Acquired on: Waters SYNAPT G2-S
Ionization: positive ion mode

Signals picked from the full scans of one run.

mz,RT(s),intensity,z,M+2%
209.128,264,1.9e3,-,-
100.076,264,9.2e2,-,-
170.063,264,8.6e2,-,-
148.003,264,5.4e2,-,-
332.133,265,1.9e3,1,-
433.111,265,1.1e3,1,-
218.138,265,9.7e2,-,-
523.046,265,8.9e2,-,-
558.124,265,8.3e2,1,-
163.039,265,7.9e2,-,-
334.340,265,6.6e2,-,-
274.117,266,1.3e3,-,-
486.501,266,1.1e3,-,-
120.102,266,7.3e2,-,-
157.062,266,6.5e2,-,-
271.059,267,2.6e3,-,-
133.076,267,1.5e3,-,-
284.330,267,7.5e2,-,-
698.217,268,7.2e2,1,-
459.474,268,6.5e2,-,-
110.060,268,6.0e2,-,-
285.154,268,5.5e2,-,-
772.236,268,5.5e2,-,-
114.091,269,2.4e3,-,-
304.299,269,2.3e3,-,-
168.149,269,1.7e3,-,-
511.052,269,9.5e2,1,-
254.102,269,5.9e2,-,-
346.222,270,2.3e3,1,-
514.533,270,1.7e3,-,-
268.299,270,8.4e2,1,-
686.200,270,6.8e2,1,-
211.144,270,6.5e2,-,-
760.219,271,7.8e2,1,34
362.369,271,7.7e2,-,-
283.121,271,7.1e2,-,-
268.165,271,7.0e2,-,-
305.186,271,6.6e2,-,-
832.240,271,6.1e2,-,-
550.625,271,5.7e2,1,-
273.075,271,5.4e2,-,-
527.047,271,5.3e2,-,-
458.470,272,1.6e3,-,-
139.049,272,1.4e3,-,-
206.117,272,1.2e3,1,-
758.218,272,1.1e3,-,-
305.184,272,7.9e2,-,-
283.139,272,6.5e2,-,-
215.117,272,5.9e2,-,-
245.149,272,4.9e2,-,-
515.535,273,8.0e2,-,-
100.075,273,7.1e2,-,-
834.239,273,5.8e2,-,-
340.102,275,2.4e3,1,-
325.052,275,1.0e3,-,-
240.268,275,1.0e3,-,-
121.039,275,6.4e2,-,-
174.112,276,1.8e3,-,-
319.201,276,1.5e3,1,-
239.138,276,1.5e3,-,-
133.031,276,1.5e3,-,-
164.071,276,1.4e3,-,-
303.070,276,1.2e3,-,-
116.047,276,1.1e3,-,-
334.336,276,1.1e3,-,-
241.154,276,9.6e2,-,-
326.085,276,9.0e2,-,-
212.103,276,8.3e2,-,-
187.122,276,7.6e2,-,-
120.044,276,7.2e2,-,-
435.127,276,6.4e2,-,-
226.143,276,6.4e2,-,-
160.037,277,1.6e3,-,-
237.159,277,8.0e2,-,-
341.025,278,1.1e3,-,-
366.901,278,1.0e3,-,-
134.019,278,7.8e2,-,-
780.147,278,6.1e2,-,-
779.146,278,6.0e2,-,-
427.135,278,5.4e2,-,-
364.903,279,2.8e3,-,-
198.052,279,2.3e3,-,-
288.013,279,7.0e2,-,-
362.987,279,6.3e2,-,-
212.068,279,5.8e2,-,-
203.931,280,2.0e3,-,-
421.922,280,1.8e3,-,-
323.946,280,1.2e3,-,-
512.872,280,1.1e3,-,-
316.920,280,9.7e2,-,-
178.873,280,8.3e2,-,-
758.805,280,6.5e2,-,-
250.982,280,6.1e2,-,-
496.867,280,6.0e2,-,-
218.943,280,5.9e2,-,-
719.851,280,5.8e2,-,-
404.997,280,5.5e2,-,-
401.916,280,5.0e2,-,-
205.960,280,4.8e2,-,-
597.868,280,4.8e2,-,-
